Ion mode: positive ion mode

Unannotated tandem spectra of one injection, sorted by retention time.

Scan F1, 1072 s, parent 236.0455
| m/z | rel. int. |
|---|---|
| 219.0286 | 16 |
| 194.9946 | 69 |
| 193.0265 | 20 |
| 187.9656 | 13 |
| 177.9897 | 23 |
| 177.0023 | 26 |
| 176.9886 | 100 |
| 176.0223 | 14 |
| 174.9911 | 18 |
| 162.9707 | 17 |
| 158.9747 | 34 |
| 153.9577 | 57 |
| 153.9491 | 26 |
| 152.9976 | 19 |
| 151.9621 | 36 |
| 148.9928 | 25 |
| 143.0109 | 19 |
| 136.9529 | 35 |
| 135.9794 | 18 |
| 135.9702 | 19 |
| 132.9959 | 15 |
| 125.0044 | 57 |

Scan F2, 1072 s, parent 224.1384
| m/z | rel. int. |
|---|---|
| 220.8834 | 12 |
| 181.0066 | 10 |
| 165.0564 | 80 |
| 160.0815 | 9 |
| 160.0718 | 10 |
| 159.9421 | 12 |
| 155.0339 | 9 |
| 147.9946 | 9 |
| 144.9746 | 12 |
| 130.0919 | 12 |
| 129.9942 | 9 |
| 125.0076 | 9 |
| 121.0666 | 63 |
| 120.0530 | 8 |
| 119.0538 | 10 |
| 103.0547 | 8 |
| 94.0720 | 14 |
| 93.0902 | 11 |
| 93.0713 | 58 |
| 92.0665 | 11 |
| 91.0554 | 100 |
| 79.0546 | 10 |

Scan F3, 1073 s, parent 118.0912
| m/z | rel. int. |
|---|---|
| 113.9681 | 100 |
| 111.9960 | 49 |
| 110.9583 | 45 |
| 110.0202 | 59 |
| 108.9550 | 49 |
| 107.9650 | 61 |
| 106.9431 | 22 |
| 92.0504 | 41 |
| 74.9299 | 33 |
| 72.9424 | 39 |

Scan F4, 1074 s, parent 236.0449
| m/z | rel. int. |
|---|---|
| 219.0286 | 12 |
| 217.1342 | 16 |
| 199.9973 | 25 |
| 194.9983 | 33 |
| 193.0385 | 13 |
| 189.0438 | 16 |
| 179.0042 | 16 |
| 178.0163 | 13 |
| 176.9855 | 100 |
| 153.9597 | 21 |
| 153.0011 | 20 |
| 151.9595 | 14 |
| 151.0005 | 12 |
| 148.9850 | 37 |
| 136.9551 | 22 |
| 135.9441 | 23 |
| 133.9899 | 15 |
| 131.9774 | 13 |
| 125.0160 | 21 |
| 114.9836 | 12 |
| 106.9928 | 25 |
| 102.9537 | 14 |

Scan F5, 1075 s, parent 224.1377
| m/z | rel. int. |
|---|---|
| 219.9471 | 10 |
| 203.0072 | 10 |
| 188.9238 | 11 |
| 187.9635 | 10 |
| 167.0648 | 10 |
| 166.0603 | 18 |
| 165.0704 | 13 |
| 165.0571 | 100 |
| 150.9761 | 10 |
| 149.0225 | 9 |
| 143.1098 | 10 |
| 122.0675 | 9 |
| 121.0741 | 19 |
| 121.0615 | 10 |
| 120.0665 | 10 |
| 108.0573 | 10 |
| 102.9692 | 10 |
| 94.0765 | 9 |
| 93.0703 | 58 |
| 91.0541 | 51 |
| 79.0568 | 12 |
| 77.0382 | 10 |

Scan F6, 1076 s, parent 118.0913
| m/z | rel. int. |
|---|---|
| 114.9688 | 63 |
| 114.0465 | 100 |
| 113.9697 | 71 |
| 105.0377 | 82 |
| 98.9380 | 58 |
| 96.0166 | 68 |
| 71.9262 | 45 |

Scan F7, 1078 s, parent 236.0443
| m/z | rel. int. |
|---|---|
| 219.0558 | 10 |
| 207.0822 | 9 |
| 194.9970 | 43 |
| 193.9797 | 10 |
| 193.0310 | 13 |
| 192.9109 | 10 |
| 181.0993 | 9 |
| 176.9867 | 100 |
| 166.9936 | 8 |
| 161.9892 | 10 |
| 159.9905 | 10 |
| 158.9747 | 19 |
| 154.9748 | 9 |
| 152.9988 | 17 |
| 148.9911 | 18 |
| 130.9962 | 10 |
| 129.9680 | 9 |
| 125.0030 | 45 |
| 118.9853 | 8 |
| 106.9944 | 14 |
| 100.9720 | 9 |
| 85.9426 | 9 |

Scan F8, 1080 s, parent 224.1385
| m/z | rel. int. |
|---|---|
| 205.0254 | 13 |
| 185.0013 | 16 |
| 184.9555 | 13 |
| 179.9742 | 16 |
| 178.9734 | 13 |
| 177.9530 | 14 |
| 166.0592 | 18 |
| 165.0861 | 14 |
| 165.0564 | 100 |
| 136.9511 | 13 |
| 129.9977 | 13 |
| 122.0675 | 14 |
| 121.0644 | 52 |
| 103.0537 | 27 |
| 102.9537 | 13 |
| 102.0470 | 11 |
| 99.0477 | 12 |
| 93.0746 | 23 |
| 91.0748 | 13 |
| 91.0560 | 89 |
| 90.9478 | 12 |
| 79.0519 | 14 |

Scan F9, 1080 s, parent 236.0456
| m/z | rel. int. |
|---|---|
| 217.9380 | 7 |
| 194.9950 | 24 |
| 188.9344 | 6 |
| 178.9837 | 6 |
| 176.9854 | 100 |
| 175.9777 | 6 |
| 165.9941 | 6 |
| 165.0241 | 9 |
| 162.9941 | 6 |
| 161.9814 | 5 |
| 153.9567 | 15 |
| 153.0002 | 7 |
| 148.9903 | 10 |
| 147.9816 | 7 |
| 136.9565 | 7 |
| 135.9718 | 15 |
| 135.9462 | 5 |
| 132.9941 | 13 |
| 125.0161 | 7 |
| 125.0067 | 10 |
| 124.9990 | 12 |
| 90.9536 | 9 |

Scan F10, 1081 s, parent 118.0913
| m/z | rel. int. |
|---|---|
| 114.0498 | 63 |
| 113.9648 | 65 |
| 111.9830 | 90 |
| 111.9393 | 80 |
| 105.0377 | 100 |
| 87.0131 | 78 |
| 87.0003 | 75 |
| 78.0425 | 82 |

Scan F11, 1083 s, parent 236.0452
| m/z | rel. int. |
|---|---|
| 198.9534 | 8 |
| 195.0031 | 12 |
| 194.0224 | 13 |
| 193.0321 | 10 |
| 179.0045 | 14 |
| 177.0149 | 12 |
| 177.0026 | 13 |
| 176.9857 | 100 |
| 175.0182 | 14 |
| 165.0346 | 14 |
| 162.9726 | 8 |
| 161.9901 | 11 |
| 153.9614 | 28 |
| 152.9984 | 21 |
| 148.9910 | 12 |
| 136.9511 | 8 |
| 135.9722 | 15 |
| 135.9458 | 20 |
| 130.9830 | 10 |
| 125.0034 | 24 |
| 120.9579 | 13 |
| 106.9937 | 22 |

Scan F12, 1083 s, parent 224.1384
| m/z | rel. int. |
|---|---|
| 220.8766 | 13 |
| 207.1439 | 9 |
| 183.9596 | 12 |
| 181.9925 | 10 |
| 177.9795 | 13 |
| 176.9887 | 22 |
| 165.0559 | 100 |
| 149.0281 | 10 |
| 148.9926 | 10 |
| 134.9396 | 11 |
| 122.0692 | 10 |
| 121.0633 | 29 |
| 121.0397 | 13 |
| 119.0505 | 10 |
| 109.1037 | 9 |
| 104.0579 | 11 |
| 93.0692 | 37 |
| 93.0592 | 11 |
| 92.0504 | 9 |
| 91.0576 | 84 |
| 89.0367 | 11 |
| 77.0397 | 21 |

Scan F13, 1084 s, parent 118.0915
| m/z | rel. int. |
|---|---|
| 113.9632 | 74 |
| 108.9599 | 89 |
| 105.0377 | 100 |
| 105.0142 | 32 |
| 95.9851 | 42 |

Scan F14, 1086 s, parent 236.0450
| m/z | rel. int. |
|---|---|
| 207.9466 | 16 |
| 195.0430 | 16 |
| 194.9973 | 24 |
| 177.0013 | 38 |
| 176.9851 | 100 |
| 175.0173 | 32 |
| 159.9788 | 29 |
| 153.9598 | 42 |
| 152.9993 | 29 |
| 149.9621 | 15 |
| 148.9889 | 15 |
| 137.0174 | 18 |
| 135.9683 | 36 |
| 132.9965 | 18 |
| 130.9997 | 21 |
| 125.0045 | 91 |
| 124.9853 | 14 |
| 121.0464 | 16 |
| 118.9920 | 15 |
| 108.9583 | 16 |
| 107.0049 | 16 |
| 97.0137 | 15 |

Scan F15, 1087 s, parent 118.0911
| m/z | rel. int. |
|---|---|
| 118.0877 | 100 |
| 115.0493 | 15 |
| 112.0414 | 18 |
| 108.9535 | 6 |
| 105.0407 | 25 |
| 94.0156 | 16 |
| 90.9492 | 11 |
| 86.0093 | 15 |
| 72.9398 | 10 |

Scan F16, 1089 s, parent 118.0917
| m/z | rel. int. |
|---|---|
| 118.0879 | 100 |
| 115.9788 | 5 |
| 113.9648 | 14 |
| 111.9912 | 9 |
| 105.0393 | 12 |
| 102.0579 | 7 |
| 91.0748 | 2 |
| 83.9533 | 6 |

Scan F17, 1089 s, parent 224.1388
| m/z | rel. int. |
|---|---|
| 215.9156 | 9 |
| 198.9706 | 10 |
| 169.0394 | 9 |
| 167.0648 | 10 |
| 166.0597 | 28 |
| 165.0555 | 90 |
| 163.9924 | 9 |
| 163.0430 | 9 |
| 149.0262 | 11 |
| 147.9667 | 10 |
| 140.0570 | 12 |
| 135.0552 | 10 |
| 121.0628 | 23 |
| 119.0490 | 21 |
| 103.0578 | 10 |
| 102.9475 | 10 |
| 99.0081 | 10 |
| 96.0931 | 10 |
| 93.0709 | 91 |
| 92.0607 | 8 |
| 91.0540 | 100 |
| 77.0409 | 8 |

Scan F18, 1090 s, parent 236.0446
| m/z | rel. int. |
|---|---|
| 217.9154 | 12 |
| 195.0216 | 12 |
| 195.0023 | 15 |
| 193.0346 | 35 |
| 176.9842 | 100 |
| 175.0234 | 14 |
| 164.9817 | 15 |
| 162.9727 | 11 |
| 159.9770 | 13 |
| 158.9806 | 13 |
| 158.9563 | 15 |
| 153.9589 | 26 |
| 148.9923 | 46 |
| 136.9529 | 13 |
| 135.9691 | 32 |
| 135.9471 | 13 |
| 134.9894 | 11 |
| 125.0179 | 12 |
| 125.0036 | 18 |
| 118.9419 | 11 |
| 88.9645 | 11 |
| 72.9372 | 11 |

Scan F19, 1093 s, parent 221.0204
| m/z | rel. int. |
|---|---|
| 197.0062 | 19 |
| 181.0417 | 23 |
| 178.9980 | 22 |
| 178.9802 | 35 |
| 178.0081 | 19 |
| 169.0593 | 19 |
| 165.9685 | 20 |
| 165.0606 | 19 |
| 162.9798 | 29 |
| 153.9760 | 23 |
| 153.9559 | 100 |
| 148.9901 | 26 |
| 139.9864 | 19 |
| 136.9645 | 36 |
| 136.9537 | 67 |
| 135.9449 | 48 |
| 123.9674 | 19 |
| 118.9520 | 23 |
| 114.9852 | 19 |
| 107.0540 | 19 |
| 100.9722 | 29 |
| 90.9471 | 28 |

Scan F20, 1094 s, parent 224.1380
| m/z | rel. int. |
|---|---|
| 215.9313 | 11 |
| 205.2162 | 13 |
| 185.9520 | 18 |
| 177.0536 | 13 |
| 173.9851 | 12 |
| 166.0750 | 11 |
| 165.0999 | 12 |
| 165.0568 | 100 |
| 157.0053 | 12 |
| 149.0225 | 11 |
| 135.9676 | 14 |
| 121.0652 | 46 |
| 120.0984 | 12 |
| 120.0581 | 13 |
| 119.0655 | 11 |
| 119.0518 | 18 |
| 103.0547 | 18 |
| 93.0858 | 12 |
| 93.0719 | 43 |
| 92.0560 | 22 |
| 91.0549 | 45 |
| 77.0401 | 14 |

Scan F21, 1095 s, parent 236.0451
| m/z | rel. int. |
|---|---|
| 220.0289 | 15 |
| 219.0298 | 17 |
| 195.0117 | 24 |
| 195.0076 | 34 |
| 194.9965 | 62 |
| 184.9639 | 14 |
| 177.9918 | 14 |
| 177.9813 | 54 |
| 176.9966 | 16 |
| 176.9851 | 100 |
| 174.9982 | 14 |
| 162.9705 | 31 |
| 162.0905 | 14 |
| 152.9961 | 14 |
| 151.9596 | 14 |
| 136.9556 | 23 |
| 135.9674 | 48 |
| 135.9465 | 29 |
| 132.9978 | 21 |
| 125.0053 | 46 |
| 106.9933 | 35 |
| 91.0544 | 15 |

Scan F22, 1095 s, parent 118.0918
| m/z | rel. int. |
|---|---|
| 118.0878 | 100 |
| 113.9608 | 25 |
| 110.0636 | 10 |
| 105.0393 | 15 |
| 90.9463 | 14 |
| 71.9340 | 9 |

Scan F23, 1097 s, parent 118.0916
| m/z | rel. int. |
|---|---|
| 108.9599 | 89 |
| 107.0239 | 100 |
| 83.0050 | 19 |
| 72.9372 | 73 |

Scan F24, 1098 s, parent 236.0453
| m/z | rel. int. |
|---|---|
| 194.9951 | 19 |
| 193.0392 | 16 |
| 193.0275 | 60 |
| 179.0022 | 13 |
| 177.0009 | 27 |
| 176.9860 | 100 |
| 175.0225 | 19 |
| 153.9575 | 16 |
| 152.9952 | 33 |
| 148.0188 | 12 |
| 147.0092 | 14 |
| 137.9904 | 12 |
| 136.9549 | 27 |
| 132.9959 | 14 |
| 130.9838 | 19 |
| 125.0144 | 12 |
| 125.0032 | 44 |
| 120.9605 | 17 |
| 118.9434 | 31 |
| 97.0092 | 19 |
| 88.9667 | 16 |
| 78.9961 | 12 |

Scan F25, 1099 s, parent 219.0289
| m/z | rel. int. |
|---|---|
| 200.0226 | 12 |
| 195.0157 | 12 |
| 194.9968 | 23 |
| 177.9899 | 13 |
| 177.0108 | 8 |
| 176.9856 | 100 |
| 166.9936 | 13 |
| 165.1294 | 8 |
| 162.9718 | 20 |
| 159.9693 | 10 |
| 158.9741 | 22 |
| 153.9576 | 29 |
| 148.9908 | 54 |
| 147.9797 | 14 |
| 136.9656 | 12 |
| 136.9541 | 18 |
| 135.9479 | 18 |
| 134.0006 | 11 |
| 132.9986 | 25 |
| 131.9740 | 14 |
| 130.9803 | 12 |
| 107.9572 | 10 |

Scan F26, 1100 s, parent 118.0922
| m/z | rel. int. |
|---|---|
| 108.8912 | 16 |
| 106.0143 | 48 |
| 105.0402 | 100 |
| 100.0726 | 30 |
| 78.8886 | 39 |

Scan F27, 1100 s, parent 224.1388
| m/z | rel. int. |
|---|---|
| 209.9825 | 11 |
| 185.9416 | 12 |
| 168.0140 | 12 |
| 165.0564 | 100 |
| 149.0263 | 10 |
| 145.9569 | 14 |
| 144.9636 | 15 |
| 138.9595 | 11 |
| 136.9601 | 14 |
| 122.0371 | 10 |
| 121.0672 | 44 |
| 119.0488 | 10 |
| 118.0654 | 10 |
| 113.9796 | 11 |
| 110.9616 | 12 |
| 109.0622 | 14 |
| 105.0472 | 10 |
| 93.0698 | 100 |
| 92.0636 | 11 |
| 91.0530 | 49 |
| 90.9492 | 10 |
| 79.0560 | 22 |

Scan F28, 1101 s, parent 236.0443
| m/z | rel. int. |
|---|---|
| 197.0114 | 14 |
| 195.0195 | 10 |
| 194.9975 | 24 |
| 193.0257 | 25 |
| 177.0088 | 7 |
| 176.9853 | 100 |
| 175.9777 | 8 |
| 161.9834 | 8 |
| 153.9600 | 33 |
| 153.0163 | 11 |
| 149.0225 | 12 |
| 148.9881 | 25 |
| 143.0110 | 10 |
| 136.9530 | 8 |
| 135.9660 | 18 |
| 135.9477 | 16 |
| 125.1018 | 8 |
| 125.0025 | 15 |
| 118.9586 | 8 |
| 106.9930 | 25 |
| 103.9502 | 9 |
| 97.0167 | 7 |

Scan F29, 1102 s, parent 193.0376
| m/z | rel. int. |
|---|---|
| 186.9617 | 16 |
| 183.0017 | 25 |
| 181.1138 | 8 |
| 176.0772 | 10 |
| 175.0205 | 16 |
| 151.9841 | 24 |
| 146.9666 | 22 |
| 137.0909 | 13 |
| 135.0819 | 20 |
| 135.0641 | 20 |
| 135.0462 | 100 |
| 126.9302 | 16 |
| 125.0196 | 18 |
| 108.9695 | 17 |

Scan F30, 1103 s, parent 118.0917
| m/z | rel. int. |
|---|---|
| 114.0270 | 23 |
| 107.9492 | 100 |
| 103.0640 | 50 |
| 99.9486 | 93 |

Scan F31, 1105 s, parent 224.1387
| m/z | rel. int. |
|---|---|
| 222.0294 | 17 |
| 202.9702 | 16 |
| 166.0637 | 48 |
| 165.0762 | 36 |
| 165.0560 | 100 |
| 161.9697 | 16 |
| 156.9727 | 15 |
| 153.0712 | 16 |
| 149.0038 | 16 |
| 139.0011 | 15 |
| 136.9522 | 22 |
| 136.0480 | 19 |
| 134.9912 | 16 |
| 133.9492 | 16 |
| 122.0675 | 27 |
| 121.0615 | 25 |
| 119.0588 | 18 |
| 119.0455 | 25 |
| 103.0531 | 16 |
| 95.0462 | 24 |
| 93.0699 | 93 |
| 91.0544 | 61 |

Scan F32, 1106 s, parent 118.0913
| m/z | rel. int. |
|---|---|
| 113.9665 | 100 |
| 107.9396 | 44 |
| 103.0640 | 34 |

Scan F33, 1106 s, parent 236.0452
| m/z | rel. int. |
|---|---|
| 204.9970 | 19 |
| 196.0255 | 16 |
| 194.9958 | 43 |
| 193.0309 | 64 |
| 177.0014 | 47 |
| 176.9886 | 100 |
| 175.9880 | 25 |
| 174.9921 | 16 |
| 165.0350 | 28 |
| 162.9775 | 29 |
| 158.9750 | 24 |
| 148.0412 | 16 |
| 147.0427 | 15 |
| 136.9545 | 28 |
| 136.9458 | 21 |
| 135.9722 | 25 |
| 134.9894 | 15 |
| 125.0034 | 67 |
| 117.9623 | 30 |
| 97.0137 | 15 |
| 89.9658 | 28 |
| 84.0922 | 17 |

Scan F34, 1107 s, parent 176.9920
| m/z | rel. int. |
|---|---|
| 167.0293 | 29 |
| 161.1098 | 29 |
| 150.0690 | 21 |
| 148.9833 | 62 |
| 148.9534 | 26 |
| 143.0000 | 29 |
| 138.9613 | 13 |
| 138.1685 | 12 |
| 137.0587 | 29 |
| 137.0400 | 100 |
| 135.9498 | 21 |
| 133.0118 | 21 |
| 132.9952 | 60 |
| 125.0093 | 29 |
| 113.9943 | 35 |
| 97.0695 | 27 |
| 97.0047 | 27 |
| 84.9620 | 26 |

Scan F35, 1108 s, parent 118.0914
| m/z | rel. int. |
|---|---|
| 105.9355 | 62 |
| 99.9471 | 100 |
| 96.0466 | 84 |

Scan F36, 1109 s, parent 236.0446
| m/z | rel. int. |
|---|---|
| 219.0377 | 19 |
| 210.9241 | 18 |
| 208.9390 | 23 |
| 194.9948 | 25 |
| 193.9840 | 18 |
| 191.9914 | 21 |
| 187.9363 | 19 |
| 179.1497 | 19 |
| 177.9868 | 34 |
| 176.9952 | 53 |
| 176.9835 | 100 |
| 175.0184 | 36 |
| 160.9854 | 19 |
| 152.9997 | 69 |
| 148.9852 | 29 |
| 132.9712 | 20 |
| 130.9998 | 21 |
| 125.0017 | 69 |
| 106.9968 | 50 |
| 100.9782 | 17 |
| 97.0077 | 18 |
| 76.9281 | 19 |

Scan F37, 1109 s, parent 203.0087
| m/z | rel. int. |
|---|---|
| 194.9917 | 23 |
| 186.0752 | 23 |
| 179.9496 | 30 |
| 178.9571 | 30 |
| 170.0141 | 24 |
| 163.9983 | 27 |
| 163.0020 | 28 |
| 159.9677 | 100 |
| 152.9860 | 23 |
| 150.9761 | 43 |
| 147.9611 | 26 |
| 134.0165 | 25 |
| 132.9906 | 47 |
| 131.9757 | 24 |
| 130.9998 | 32 |
| 119.9558 | 26 |
| 118.9419 | 49 |
| 113.9616 | 27 |
| 105.9623 | 24 |
| 102.9661 | 23 |
| 96.9384 | 28 |
| 84.9574 | 42 |

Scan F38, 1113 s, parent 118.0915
| m/z | rel. int. |
|---|---|
| 118.0879 | 100 |
| 111.9863 | 10 |
| 110.9858 | 5 |
| 108.0414 | 11 |
| 105.0127 | 9 |
| 102.0563 | 7 |
| 96.0091 | 11 |
| 91.0529 | 6 |
| 72.9398 | 8 |

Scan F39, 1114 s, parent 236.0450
| m/z | rel. int. |
|---|---|
| 216.9223 | 27 |
| 201.9400 | 33 |
| 195.9968 | 39 |
| 194.9983 | 41 |
| 194.0437 | 46 |
| 179.9722 | 32 |
| 178.9837 | 24 |
| 177.9898 | 29 |
| 176.9953 | 100 |
| 176.9844 | 90 |
| 176.9752 | 46 |
| 175.0165 | 25 |
| 167.0035 | 26 |
| 153.9579 | 64 |
| 149.0562 | 24 |
| 148.9911 | 44 |
| 148.9628 | 28 |
| 136.9709 | 31 |
| 132.9959 | 27 |
| 131.1189 | 32 |
| 125.0062 | 76 |
| 115.9904 | 32 |

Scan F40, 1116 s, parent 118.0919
| m/z | rel. int. |
|---|---|
| 113.9894 | 100 |
| 91.0529 | 66 |
| 72.9359 | 84 |

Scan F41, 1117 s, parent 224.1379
| m/z | rel. int. |
|---|---|
| 222.1093 | 10 |
| 204.9356 | 13 |
| 202.9659 | 13 |
| 183.9410 | 11 |
| 181.9533 | 11 |
| 166.0576 | 75 |
| 165.0551 | 100 |
| 156.9938 | 11 |
| 139.0733 | 11 |
| 131.9230 | 13 |
| 122.0371 | 15 |
| 121.0668 | 84 |
| 119.0488 | 15 |
| 118.9486 | 13 |
| 108.9136 | 11 |
| 104.0579 | 14 |
| 103.0699 | 24 |
| 103.0609 | 11 |
| 93.0873 | 13 |
| 93.0715 | 56 |
| 91.0539 | 76 |
| 89.0397 | 14 |

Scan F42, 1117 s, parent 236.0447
| m/z | rel. int. |
|---|---|
| 200.0042 | 14 |
| 196.0018 | 11 |
| 193.0258 | 12 |
| 192.9939 | 10 |
| 180.0072 | 11 |
| 177.0036 | 17 |
| 176.9840 | 100 |
| 175.0134 | 17 |
| 174.9760 | 11 |
| 159.9790 | 10 |
| 158.9756 | 19 |
| 154.9691 | 10 |
| 153.9551 | 12 |
| 149.9903 | 13 |
| 136.9575 | 21 |
| 136.9476 | 10 |
| 135.9767 | 13 |
| 125.0049 | 43 |
| 124.9648 | 13 |
| 107.9730 | 10 |
| 90.9449 | 10 |
| 78.9961 | 10 |

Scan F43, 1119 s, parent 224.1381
| m/z | rel. int. |
|---|---|
| 174.9719 | 12 |
| 166.0573 | 15 |
| 165.0783 | 22 |
| 165.0558 | 100 |
| 161.9659 | 12 |
| 144.9599 | 12 |
| 135.0410 | 14 |
| 132.9624 | 15 |
| 124.9956 | 12 |
| 121.0659 | 15 |
| 119.0589 | 13 |
| 119.0472 | 13 |
| 110.0396 | 12 |
| 105.0425 | 11 |
| 103.0563 | 14 |
| 102.9444 | 12 |
| 93.0797 | 22 |
| 93.0709 | 59 |
| 91.0542 | 35 |
| 89.0378 | 19 |
| 85.0424 | 13 |
| 77.0396 | 14 |

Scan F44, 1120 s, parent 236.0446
| m/z | rel. int. |
|---|---|
| 194.9964 | 63 |
| 193.0310 | 27 |
| 182.9230 | 12 |
| 177.9917 | 18 |
| 176.9855 | 100 |
| 175.0164 | 25 |
| 174.9820 | 11 |
| 165.0292 | 11 |
| 159.9809 | 10 |
| 158.9738 | 16 |
| 153.9511 | 19 |
| 153.0012 | 11 |
| 148.9919 | 25 |
| 147.0241 | 12 |
| 125.0093 | 20 |
| 124.9996 | 23 |
| 108.9580 | 17 |
| 106.9922 | 14 |
| 106.9479 | 12 |
| 102.9444 | 13 |
| 97.0073 | 18 |
| 81.0681 | 11 |

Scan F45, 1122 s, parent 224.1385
| m/z | rel. int. |
|---|---|
| 202.8656 | 12 |
| 194.1227 | 13 |
| 165.0540 | 100 |
| 151.0363 | 14 |
| 149.0468 | 12 |
| 145.0466 | 14 |
| 139.0372 | 12 |
| 138.0569 | 12 |
| 136.9548 | 14 |
| 135.0474 | 24 |
| 122.0743 | 15 |
| 121.0784 | 14 |
| 121.0648 | 59 |
| 120.0581 | 13 |
| 119.0545 | 20 |
| 119.0438 | 14 |
| 99.9517 | 12 |
| 93.0808 | 23 |
| 93.0717 | 48 |
| 92.0563 | 14 |
| 91.0540 | 63 |
| 80.0582 | 14 |

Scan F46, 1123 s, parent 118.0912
| m/z | rel. int. |
|---|---|
| 118.0877 | 100 |
| 116.1273 | 3 |
| 115.0509 | 10 |
| 108.0398 | 10 |
| 99.9716 | 7 |
| 91.0544 | 8 |

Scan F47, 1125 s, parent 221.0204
| m/z | rel. int. |
|---|---|
| 193.9500 | 27 |
| 192.9152 | 25 |
| 182.9996 | 26 |
| 177.9755 | 28 |
| 176.9823 | 34 |
| 161.0418 | 25 |
| 160.9758 | 27 |
| 159.9828 | 24 |
| 159.9699 | 69 |
| 154.9655 | 77 |
| 153.9611 | 74 |
| 149.9884 | 24 |
| 136.9525 | 100 |
| 135.9460 | 63 |
| 134.9752 | 36 |
| 134.9201 | 25 |
| 125.9619 | 60 |
| 121.0667 | 26 |
| 118.0455 | 27 |
| 107.0540 | 25 |
| 100.9505 | 25 |
| 90.0464 | 26 |

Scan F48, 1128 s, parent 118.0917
| m/z | rel. int. |
|---|---|
| 118.0886 | 100 |
| 115.0526 | 7 |
| 108.0430 | 6 |
| 103.0019 | 4 |
| 99.0538 | 3 |

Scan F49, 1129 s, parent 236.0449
| m/z | rel. int. |
|---|---|
| 219.0310 | 13 |
| 194.9958 | 51 |
| 193.0492 | 28 |
| 193.0311 | 35 |
| 179.1067 | 14 |
| 176.9849 | 100 |
| 176.9701 | 14 |
| 175.0165 | 18 |
| 169.0633 | 14 |
| 164.9073 | 14 |
| 154.9730 | 14 |
| 153.9586 | 33 |
| 152.9987 | 26 |
| 147.0650 | 14 |
| 132.9977 | 12 |
| 125.0006 | 75 |
| 122.9944 | 15 |
| 117.9604 | 27 |
| 106.9914 | 22 |
| 97.9569 | 12 |
| 91.0515 | 12 |
| 89.9647 | 18 |

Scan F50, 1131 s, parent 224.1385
| m/z | rel. int. |
|---|---|
| 218.9653 | 15 |
| 206.0878 | 9 |
| 201.9900 | 9 |
| 184.9369 | 10 |
| 166.0573 | 20 |
| 165.0570 | 100 |
| 164.8483 | 6 |
| 163.0372 | 7 |
| 159.8919 | 7 |
| 156.9670 | 7 |
| 155.9808 | 10 |
| 149.0254 | 19 |
| 122.0405 | 10 |
| 121.0655 | 60 |
| 119.0539 | 12 |
| 94.0744 | 16 |
| 93.0710 | 90 |
| 92.0572 | 33 |
| 91.0621 | 22 |
| 91.0543 | 58 |
| 89.9680 | 4 |

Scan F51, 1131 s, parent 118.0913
| m/z | rel. int. |
|---|---|
| 118.1503 | 4 |
| 118.1178 | 12 |
| 118.0871 | 100 |
| 117.8759 | 6 |

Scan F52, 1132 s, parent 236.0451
| m/z | rel. int. |
|---|---|
| 195.0049 | 21 |
| 194.9923 | 52 |
| 193.0295 | 42 |
| 193.0015 | 14 |
| 178.0000 | 12 |
| 177.0176 | 17 |
| 176.9866 | 100 |
| 175.0211 | 49 |
| 158.9759 | 23 |
| 153.9622 | 24 |
| 152.9987 | 45 |
| 152.9914 | 25 |
| 148.9908 | 12 |
| 136.9547 | 20 |
| 135.9470 | 21 |
| 132.9960 | 27 |
| 125.0066 | 37 |
| 117.9706 | 12 |
| 108.9599 | 12 |
| 106.9902 | 30 |
| 97.0077 | 13 |
| 88.9689 | 14 |

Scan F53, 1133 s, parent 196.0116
| m/z | rel. int. |
|---|---|
| 180.0339 | 27 |
| 176.0773 | 21 |
| 172.9891 | 16 |
| 170.9175 | 19 |
| 155.9732 | 22 |
| 151.0966 | 23 |
| 138.0697 | 68 |
| 138.0390 | 8 |
| 136.0605 | 25 |
| 136.0516 | 27 |
| 135.0442 | 100 |
| 134.0591 | 26 |
| 126.9664 | 23 |
| 118.9704 | 24 |
| 113.9649 | 20 |
| 107.0492 | 27 |
| 98.0615 | 24 |

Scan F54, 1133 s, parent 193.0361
| m/z | rel. int. |
|---|---|
| 175.0205 | 21 |
| 163.0489 | 18 |
| 151.0175 | 16 |
| 148.0245 | 24 |
| 139.8199 | 6 |
| 138.0695 | 24 |
| 138.0462 | 8 |
| 135.0431 | 100 |
| 133.1673 | 19 |
| 133.0719 | 27 |
| 132.9148 | 8 |
| 107.0507 | 62 |
| 90.9040 | 17 |

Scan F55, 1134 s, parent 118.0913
| m/z | rel. int. |
|---|---|
| 118.0879 | 100 |
| 103.0547 | 11 |
| 96.0137 | 11 |
| 94.0157 | 11 |
| 88.0458 | 11 |

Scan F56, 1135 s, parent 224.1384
| m/z | rel. int. |
|---|---|
| 222.1116 | 8 |
| 206.9369 | 7 |
| 202.0052 | 7 |
| 199.9544 | 7 |
| 178.9674 | 7 |
| 171.0076 | 9 |
| 165.0572 | 100 |
| 163.9748 | 7 |
| 160.9777 | 7 |
| 152.0672 | 7 |
| 141.1189 | 9 |
| 121.0734 | 7 |
| 121.0655 | 11 |
| 119.0490 | 20 |
| 114.9689 | 11 |
| 109.0270 | 7 |
| 103.0563 | 9 |
| 100.0773 | 7 |
| 97.0101 | 15 |
| 94.0706 | 8 |
| 93.0710 | 50 |
| 91.0536 | 40 |

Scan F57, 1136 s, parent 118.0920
| m/z | rel. int. |
|---|---|
| 114.9721 | 70 |
| 113.9649 | 73 |
| 111.1149 | 20 |
| 97.0997 | 50 |
| 97.0243 | 37 |
| 90.0856 | 20 |
| 83.9337 | 100 |
| 71.9859 | 20 |

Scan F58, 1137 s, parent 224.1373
| m/z | rel. int. |
|---|---|
| 177.9562 | 24 |
| 168.9260 | 12 |
| 166.0573 | 24 |
| 165.0579 | 100 |
| 163.0411 | 12 |
| 149.0265 | 34 |
| 147.0873 | 13 |
| 141.0935 | 11 |
| 121.0734 | 11 |
| 121.0624 | 49 |
| 121.0380 | 12 |
| 119.0479 | 20 |
| 114.9393 | 13 |
| 105.0409 | 13 |
| 103.0550 | 22 |
| 102.0409 | 12 |
| 93.0718 | 59 |
| 92.0813 | 13 |
| 92.0592 | 14 |
| 91.0552 | 94 |
| 79.0614 | 13 |
| 78.0479 | 12 |

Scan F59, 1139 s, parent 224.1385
| m/z | rel. int. |
|---|---|
| 206.0878 | 11 |
| 194.9939 | 9 |
| 190.0260 | 10 |
| 178.1206 | 9 |
| 165.1570 | 12 |
| 165.0562 | 100 |
| 163.0411 | 9 |
| 155.0054 | 10 |
| 149.0207 | 11 |
| 131.9810 | 9 |
| 131.0103 | 9 |
| 130.9840 | 11 |
| 121.0677 | 58 |
| 121.0246 | 10 |
| 119.0656 | 9 |
| 119.0472 | 13 |
| 108.9168 | 10 |
| 93.0888 | 11 |
| 93.0678 | 63 |
| 91.0640 | 24 |
| 91.0551 | 58 |
| 90.9478 | 9 |

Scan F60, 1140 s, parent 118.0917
| m/z | rel. int. |
|---|---|
| 118.0895 | 100 |
| 113.9567 | 5 |
| 106.0159 | 10 |
| 105.0394 | 13 |
| 97.1284 | 7 |

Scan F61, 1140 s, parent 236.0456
| m/z | rel. int. |
|---|---|
| 203.0050 | 12 |
| 200.0107 | 9 |
| 199.9977 | 9 |
| 196.0277 | 7 |
| 194.9958 | 12 |
| 193.0631 | 14 |
| 193.0310 | 12 |
| 183.0224 | 7 |
| 179.0739 | 7 |
| 177.9919 | 7 |
| 177.0374 | 8 |
| 176.9837 | 100 |
| 176.0184 | 7 |
| 175.0185 | 8 |
| 162.9747 | 10 |
| 161.0263 | 8 |
| 152.9956 | 14 |
| 151.0213 | 7 |
| 134.9895 | 7 |
| 132.9924 | 7 |
| 125.0029 | 27 |
| 72.9411 | 11 |

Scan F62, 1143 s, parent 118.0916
| m/z | rel. int. |
|---|---|
| 114.0450 | 100 |
| 107.0176 | 97 |
| 95.2890 | 35 |
| 90.3357 | 16 |

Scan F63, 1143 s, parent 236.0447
| m/z | rel. int. |
|---|---|
| 219.0287 | 16 |
| 215.9202 | 16 |
| 195.0031 | 42 |
| 193.0322 | 15 |
| 177.9859 | 35 |
| 176.9871 | 100 |
| 175.0185 | 15 |
| 167.0511 | 17 |
| 163.0372 | 16 |
| 153.9586 | 25 |
| 152.9975 | 49 |
| 143.0184 | 16 |
| 134.9898 | 38 |
| 132.9924 | 26 |
| 125.9616 | 36 |
| 125.0031 | 65 |
| 120.1001 | 18 |
| 114.9902 | 16 |
| 97.0092 | 16 |
| 92.9028 | 15 |
| 90.9493 | 14 |
| 72.9450 | 15 |
